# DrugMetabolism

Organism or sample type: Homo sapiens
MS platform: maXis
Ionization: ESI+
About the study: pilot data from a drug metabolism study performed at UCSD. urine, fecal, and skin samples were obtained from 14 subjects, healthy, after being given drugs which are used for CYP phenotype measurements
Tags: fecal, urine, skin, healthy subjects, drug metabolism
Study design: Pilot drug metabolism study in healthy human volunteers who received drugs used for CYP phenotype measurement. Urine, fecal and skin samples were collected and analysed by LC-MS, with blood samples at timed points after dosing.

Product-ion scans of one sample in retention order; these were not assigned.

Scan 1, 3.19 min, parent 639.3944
strong (>30%): 639.393
medium (5-30%): 412.280 440.953 448.304
weak (<5%): 149.030 211.151 262.895 319.234 356.271 398.748 398.844 430.303 431.302 513.925 568.944 579.973 582.577 623.517

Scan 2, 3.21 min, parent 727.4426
strong (>30%): 727.443
medium (5-30%): 338.719 372.831 516.845 622.029 648.346
weak (<5%): 143.050 306.873 327.158 360.850 435.259 522.652 582.817 615.025 625.950 631.779 650.872 664.119

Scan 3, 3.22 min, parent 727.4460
strong (>30%): 727.444
medium (5-30%): 175.103 207.080 342.168 367.246 372.927 646.921 663.308 693.045 708.002 717.409 725.421 725.884
weak (<5%): 474.153 542.779 563.062 681.991 724.366

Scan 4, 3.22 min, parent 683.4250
strong (>30%): 683.417
medium (5-30%): 208.927 231.068 331.002 392.874 445.741 462.850 472.907 482.789 506.082 534.810 545.105 577.074 583.940 611.130 625.334
weak (<5%): 249.172 458.782

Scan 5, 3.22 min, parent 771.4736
strong (>30%): 771.476
medium (5-30%): 214.123 230.152 287.150 300.885 374.970 393.778 473.111 577.074 580.911 592.184 609.761 625.905 654.993 660.868 709.073 721.798 729.959

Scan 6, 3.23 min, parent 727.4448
strong (>30%): 727.448
medium (5-30%): 133.089 134.096 136.075 160.979 162.101 204.044 340.142 354.868 374.839 441.188 584.076 586.999 604.006 664.838 692.048 711.056 716.882

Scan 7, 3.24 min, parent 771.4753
strong (>30%): 771.469
medium (5-30%): 120.080 135.003 396.848 412.798 426.745 464.822 494.993 511.909 520.782 570.070 634.753 643.843 659.334 662.362 714.373 733.670 734.215

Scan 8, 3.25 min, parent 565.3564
strong (>30%): 565.354
medium (5-30%): 80.949 197.021 298.893 316.975 324.216 372.418 372.843 383.979 389.835 407.121 408.976 445.833 447.500 447.966 452.985 465.275 548.808

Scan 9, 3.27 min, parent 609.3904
strong (>30%): 609.382
medium (5-30%): 83.012 234.839 237.015 341.108 354.001 415.302 427.835 446.295 480.967 486.951 489.393 493.076 508.955 530.169
weak (<5%): 266.007 362.948 377.215

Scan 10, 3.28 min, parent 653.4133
strong (>30%): 653.404
medium (5-30%): 121.035 226.943 370.881 438.300 597.015
weak (<5%): 158.967 257.091 258.046 321.084 356.847 378.865 474.836 566.143 627.805 628.149 632.972 635.222

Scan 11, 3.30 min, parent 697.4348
strong (>30%): 697.437
medium (5-30%): 424.880 518.851
weak (<5%): 263.901 264.946 272.788 299.049 342.115 507.100 523.290 527.217 551.786 556.642 572.693 593.739 636.958 644.015 652.802

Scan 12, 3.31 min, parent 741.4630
strong (>30%): 741.463
medium (5-30%): 110.071 149.015 201.117 254.193 255.085 344.805 351.158 370.902 386.174 390.930 414.908 422.835 426.800 434.827 481.086 593.021 729.051

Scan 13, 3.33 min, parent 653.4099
strong (>30%): 653.405
medium (5-30%): 345.040 432.968 534.950 583.108 585.234 606.358 651.352
weak (<5%): 164.922 182.076 216.922 219.130 287.148 471.207 488.207 492.971 546.067 581.096

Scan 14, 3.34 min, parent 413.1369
strong (>30%): 142.937
medium (5-30%): 133.083 136.987 160.949 200.103 201.158 305.909 343.742 347.054 353.127 411.199 413.138
weak (<5%): 77.017 272.215 283.090 323.252 351.081 366.929

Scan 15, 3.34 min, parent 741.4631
strong (>30%): 741.464
weak (<5%): 119.046 164.917 284.082 342.839 359.077 388.805 470.104 470.997 533.824 538.901 614.504 635.221 663.300 676.604 684.212 699.333 739.378

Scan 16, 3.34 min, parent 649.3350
strong (>30%): 219.131
medium (5-30%): 156.105 220.136 247.091 251.093 277.012 291.136 306.156 317.031 363.147 365.820 370.843 371.019 385.211 440.264 488.260 590.155 646.001

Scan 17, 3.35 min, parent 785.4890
strong (>30%): 785.494
medium (5-30%): 167.063 314.133 350.074 384.885 424.139 454.868 493.829 495.213 499.990 502.833 514.939 538.874 614.180 667.114 782.524 783.470 783.914

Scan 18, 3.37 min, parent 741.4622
strong (>30%): 741.458
medium (5-30%): 358.838 617.681 721.731 739.452
weak (<5%): 194.939 200.944 214.068 245.115 536.841 551.148 640.979 656.909 661.471 682.888 684.829 691.773 714.756

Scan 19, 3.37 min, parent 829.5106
strong (>30%): 829.513
medium (5-30%): 136.075 345.231 356.966 372.187 460.822 464.013 589.035 609.572 624.622 641.276 646.798 762.052 765.066 778.843 782.872 792.306 827.507

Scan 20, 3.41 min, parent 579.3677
strong (>30%): 579.368
medium (5-30%): 166.923 271.202 276.034 365.137 373.128 374.908 425.121 454.995 466.160 472.062 500.908 514.295 518.833 541.801 568.299 577.373

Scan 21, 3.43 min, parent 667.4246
strong (>30%): 667.426
medium (5-30%): 292.833 476.266 489.321 495.289 512.306 524.282 580.040 584.938 611.272 622.042 650.081
weak (<5%): 287.132 350.758 449.383 488.265 570.283 627.181

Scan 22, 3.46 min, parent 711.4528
strong (>30%): 711.452
weak (<5%): 90.974 178.014 211.221 218.919 253.128 280.900 423.853 442.861 448.833 458.924 525.988 534.207 587.146 622.379 647.104 689.924 691.250

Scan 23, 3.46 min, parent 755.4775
strong (>30%): 755.478
medium (5-30%): 163.010
weak (<5%): 166.917 226.950 258.148 278.850 329.020 329.135 338.829 342.965 494.150 592.007 606.327 614.757 640.324 646.862 694.555 752.528

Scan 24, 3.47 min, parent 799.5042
strong (>30%): 799.497
medium (5-30%): 249.944 273.071 274.817 354.136 418.721 432.888 494.851 544.864 547.283 560.821 612.973 632.024 664.002 679.843 790.653
weak (<5%): 358.204 482.744

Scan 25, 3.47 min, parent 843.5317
strong (>30%): 843.526
medium (5-30%): 129.062 130.065 163.037 266.994 295.109 411.365 537.743 549.812 559.219 640.961 649.469 685.889 687.693 790.977 821.842 839.871 840.181

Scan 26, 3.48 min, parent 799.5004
strong (>30%): 799.498
medium (5-30%): 175.028 373.019 526.924 527.291 608.011 644.010 678.610 683.792 704.319 704.925 750.232 771.950 777.522
weak (<5%): 211.107 540.120 733.763 742.738

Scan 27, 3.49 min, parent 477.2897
strong (>30%): 477.286
medium (5-30%): 124.077 133.085 135.003 149.107 195.071 212.100 253.191 271.141 340.007 341.105 355.039 356.872 362.180 411.189 420.739 447.154 474.783

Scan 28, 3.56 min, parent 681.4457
strong (>30%): 117.999 285.263 299.135 429.009 429.174 429.808
medium (5-30%): 253.121 261.088 287.899 309.164 360.894 371.090 374.843 423.213 439.122 512.751 649.271 659.114

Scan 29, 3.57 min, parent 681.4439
strong (>30%): 681.439
medium (5-30%): 177.111 210.903 299.136 364.828 429.171 458.777 511.185 544.865
weak (<5%): 255.144 327.291 432.079 504.358 505.025 529.224 612.963 624.905 660.954

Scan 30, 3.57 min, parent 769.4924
strong (>30%): 199.026 334.928 361.438 380.783 445.732 490.248 496.828 518.319 628.865 632.674 654.771 670.814 672.745 696.924 709.355 739.022 749.372 767.481

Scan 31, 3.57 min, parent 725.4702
strong (>30%): 725.465
medium (5-30%): 391.891 573.956
weak (<5%): 189.108 306.866 318.832 352.827 364.772 387.002 420.019 463.055 470.882 492.850 542.718 593.968 640.936 643.086 714.063

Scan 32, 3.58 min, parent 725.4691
strong (>30%): 725.467
medium (5-30%): 262.967 484.125 495.280 548.621 548.975 574.801 622.021 623.679 625.784 648.999 659.984
weak (<5%): 258.822 273.008 385.128 580.993 638.982 686.901

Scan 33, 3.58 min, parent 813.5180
strong (>30%): 813.514
medium (5-30%): 257.221 484.930 494.820 810.709
weak (<5%): 90.973 193.082 274.152 355.013 427.170 448.101 526.866 587.132 610.870 644.013 692.857 693.636 699.963

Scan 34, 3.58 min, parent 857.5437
strong (>30%): 857.553
medium (5-30%): 250.159 316.004 356.202 366.135 391.018 441.091 536.814 614.749 658.635 666.969 674.711 676.089 678.929 837.179 853.518
weak (<5%): 239.166 545.057

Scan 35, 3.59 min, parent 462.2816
strong (>30%): 462.280
medium (5-30%): 80.055 87.060 91.990 103.080 144.990 145.101 165.097 194.969 223.089 312.043 340.854 340.945 387.239 394.882 397.000 411.090 440.159

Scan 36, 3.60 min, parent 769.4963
strong (>30%): 769.489
medium (5-30%): 461.353 706.918
weak (<5%): 140.070 326.992 419.751 457.943 507.608 555.081 566.819 572.054 630.818 713.268 722.635 728.923 743.902 752.129 766.515

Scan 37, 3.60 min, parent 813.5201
strong (>30%): 813.521
medium (5-30%): 185.039 288.133 317.981 575.788 592.875 611.369 661.165 698.715 717.007 796.053
weak (<5%): 280.139 292.925 312.120 366.139 618.704 748.748 773.102

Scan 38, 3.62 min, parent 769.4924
strong (>30%): 769.490
medium (5-30%): 102.056 204.081 279.220 347.094 368.984 446.803 494.860 529.193 586.698 594.210 597.379 599.788 607.798 608.340 731.235 765.667 767.474

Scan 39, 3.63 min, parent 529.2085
strong (>30%): 529.209
medium (5-30%): 142.938 198.974 225.037 250.166 274.902 306.172 325.170 348.194 353.176 371.172 385.110 436.021 445.118 451.031 473.823 484.813 504.962

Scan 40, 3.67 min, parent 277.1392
strong (>30%): 277.139
medium (5-30%): 168.982 176.947 194.855 194.933 197.857
weak (<5%): 87.004 175.024 189.003 260.235 275.222 275.277

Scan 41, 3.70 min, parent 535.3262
strong (>30%): 535.327
medium (5-30%): 82.941 175.031 175.103 277.121 296.253 322.844 329.112 346.862 363.753 380.935 383.013 408.868 441.165 453.104 476.863 484.088 521.210

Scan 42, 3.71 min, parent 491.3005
strong (>30%): 491.305
medium (5-30%): 89.057 111.045 149.107 191.118 216.139 253.163 280.041 311.194 357.138 382.793 387.015 417.190 421.964 425.769 431.273 456.968 474.046

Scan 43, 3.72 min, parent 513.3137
strong (>30%): 513.313
medium (5-30%): 103.071 133.080 236.152 296.247 364.827 392.923 427.833 455.052 477.301 478.733 510.301
weak (<5%): 135.000 243.886 366.924 372.897 480.286 510.961

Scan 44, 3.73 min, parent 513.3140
strong (>30%): 513.314
medium (5-30%): 89.058 162.107 191.126 347.973 397.017 484.288
weak (<5%): 238.148 337.854 399.434 434.259 441.291 449.130 472.183 473.812 477.283 481.046 511.279

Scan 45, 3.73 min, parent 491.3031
strong (>30%): 491.296
medium (5-30%): 103.073 109.092 133.088 177.147 223.092 236.824 241.082 376.832 476.161 488.783
weak (<5%): 121.088 165.096 214.097 302.824 391.940 489.301 489.799

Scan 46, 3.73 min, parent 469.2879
strong (>30%): 469.285
medium (5-30%): 89.060 103.074 147.099 160.105 165.932 226.955 252.982 256.215 300.122 304.192 408.851 411.026 414.296 414.437 428.866 461.393 467.183

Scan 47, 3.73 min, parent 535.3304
strong (>30%): 535.329
medium (5-30%): 89.058 103.075 133.082 191.123 241.139 298.088 339.292 351.230 394.212 405.721 432.792 433.011 459.028 470.257 473.987 499.290 523.037

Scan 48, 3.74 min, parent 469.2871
strong (>30%): 469.287
medium (5-30%): 89.057 134.083 204.068 214.909 235.159 267.126 269.130 286.875 334.952 411.090 423.098 436.295 454.126 466.774
weak (<5%): 304.018 315.138 340.270

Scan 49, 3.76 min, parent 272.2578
strong (>30%): 254.246 255.251
medium (5-30%): 99.082 100.075 129.070 168.090 206.922
weak (<5%): 255.197

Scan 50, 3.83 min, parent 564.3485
strong (>30%): 564.348
medium (5-30%): 147.098 161.111 187.108 205.144 234.876 311.691 355.231 418.767 447.946 481.817 519.250 523.110 526.036
weak (<5%): 259.114 323.738 443.738 515.205

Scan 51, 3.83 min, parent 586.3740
strong (>30%): 135.008 256.178 292.098 331.265 355.202 356.991 363.081 371.447 385.888 403.090 468.973 484.948 518.974 528.246 528.859 530.839 583.246 584.257

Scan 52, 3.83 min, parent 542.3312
strong (>30%): 542.333
medium (5-30%): 83.021 85.054 89.063 183.129 191.127 221.137 223.156 227.151 233.134 263.189 284.914 310.107 378.825 400.800 424.942 432.809 497.921

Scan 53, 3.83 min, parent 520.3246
strong (>30%): 520.321
medium (5-30%): 103.073 133.082 223.147 232.922 249.153 256.180 327.285 335.862 343.225 343.957 370.981 387.093 449.221 451.006 481.160 495.257 499.291

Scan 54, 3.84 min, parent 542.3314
strong (>30%): 542.336
medium (5-30%): 80.950 85.063 99.078 103.077 180.105 191.128 200.927 253.093 275.057 290.963 363.931 390.967 427.138 457.027 467.023 514.441 539.266

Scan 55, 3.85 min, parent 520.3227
strong (>30%): 520.321
medium (5-30%): 89.060 101.058 103.075 118.091 142.998 143.108 158.090 161.111 177.110 205.072 235.148 275.168 323.301 455.016 462.228 488.152 517.788

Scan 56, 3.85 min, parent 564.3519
strong (>30%): 564.350
medium (5-30%): 103.070 145.086 214.140 235.152 252.947 263.093 325.167 347.115 405.236 410.878 417.173 436.828 468.565 469.285 497.262 503.071 525.041

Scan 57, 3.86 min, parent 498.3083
strong (>30%): 498.309
medium (5-30%): 103.076 128.954 147.101 165.060 169.989 177.073 202.958 249.171 301.248 332.938 333.029 378.825 394.943 414.976 482.851 495.047 495.998

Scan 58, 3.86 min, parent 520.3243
strong (>30%): 517.272 520.325
medium (5-30%): 81.028 103.073 103.860 191.125 236.155 285.080 332.127 342.245 347.100 348.193 349.212 371.898 401.013 419.497 472.959 475.252

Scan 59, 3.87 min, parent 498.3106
strong (>30%): 498.307
medium (5-30%): 89.058 131.108 147.103 159.097 177.107 202.098 204.891 275.944 306.892 332.723 413.863 428.164 438.409 451.163 454.024 455.071 477.259

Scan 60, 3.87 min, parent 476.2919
strong (>30%): 476.290
medium (5-30%): 89.059 103.078 131.084 147.098 149.131 167.014 209.121 263.072 272.181 272.863 305.125 382.909 409.796 418.233 419.288 473.765 473.802

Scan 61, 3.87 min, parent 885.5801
strong (>30%): 885.572
medium (5-30%): 133.980 316.938 329.176 454.890 525.130 589.077 598.140 644.996 668.734 688.180 782.855 782.920 791.988 797.969 817.540 882.523 882.813

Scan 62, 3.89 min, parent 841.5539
strong (>30%): 841.556
medium (5-30%): 129.078 387.182 428.896 477.898 504.787 535.233 550.987 644.018 646.726 658.020 703.798 726.820 729.893 768.924 786.875 787.353 799.029

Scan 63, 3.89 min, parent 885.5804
strong (>30%): 885.575
medium (5-30%): 261.119 444.918 480.760 496.963 522.867 533.138 538.742 616.766 622.898 643.961 680.750 720.763 755.687 807.897 841.206 844.058 883.372

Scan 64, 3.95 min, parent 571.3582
strong (>30%): 571.358
medium (5-30%): 80.951 129.094 191.124 219.153 225.129 285.065 334.865 367.229 373.217 397.933 410.809 493.348 533.343 534.063 568.343 568.841 569.839

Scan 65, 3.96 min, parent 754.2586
strong (>30%): 299.138 450.110 584.263
medium (5-30%): 256.062 343.155 355.091 363.243 468.126 469.139 469.171 534.792 583.592 585.263 600.003 689.273 733.287 737.259 751.468

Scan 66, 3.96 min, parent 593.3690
strong (>30%): 593.373
medium (5-30%): 89.059 131.061 279.180 284.852 301.118 305.169 340.028 345.169 350.832 352.247 371.077 380.268 383.266 398.912 409.270 468.907 482.301

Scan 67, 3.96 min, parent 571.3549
strong (>30%): 571.356
medium (5-30%): 89.057 103.075 147.097 187.108 252.914 264.855 291.122 298.089 388.169 418.241 453.697 454.904 501.409 555.014 561.885 565.353 569.346

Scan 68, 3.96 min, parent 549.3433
strong (>30%): 549.341
medium (5-30%): 119.103 145.084 147.099 191.128 262.904 316.151 334.834 360.303 369.262 402.184 426.828 435.951 460.827 506.499 530.181 547.215
weak (<5%): 455.102

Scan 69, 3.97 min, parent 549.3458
strong (>30%): 549.342
medium (5-30%): 133.081 205.142 530.207
weak (<5%): 80.948 89.059 103.078 198.136 219.117 239.121 263.185 294.215 413.246 420.981 483.253 529.297 539.352 546.848

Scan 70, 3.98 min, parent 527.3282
strong (>30%): 527.335
medium (5-30%): 89.059 133.086 147.104 160.107 190.033 205.135 249.163 258.909 299.186 342.899 349.907 412.944 416.208 428.180 445.831 461.278 525.297

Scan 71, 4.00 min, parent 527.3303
strong (>30%): 527.327
medium (5-30%): 83.022 89.063 117.055 133.090 147.102 161.119 186.038 278.854 309.140 401.788 497.506 506.278 507.309 513.268 514.378 525.274 525.322

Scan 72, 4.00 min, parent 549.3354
strong (>30%): 89.055 177.110 285.128 296.801 356.848 359.089 376.803 391.120 392.031 395.018 402.948 428.932 444.804 491.285 511.147 517.807 529.202 547.588

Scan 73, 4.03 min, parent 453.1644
strong (>30%): 453.167
medium (5-30%): 81.029 172.106 267.108 271.144 307.196 311.269 316.025 322.016 330.281 344.023 388.954

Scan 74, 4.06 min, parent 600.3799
strong (>30%): 600.378
medium (5-30%): 89.056 117.054 133.080 147.093 159.096 212.932 244.873 278.188 301.857 304.974 317.199 324.904 377.082 451.804 462.272 540.485 595.030
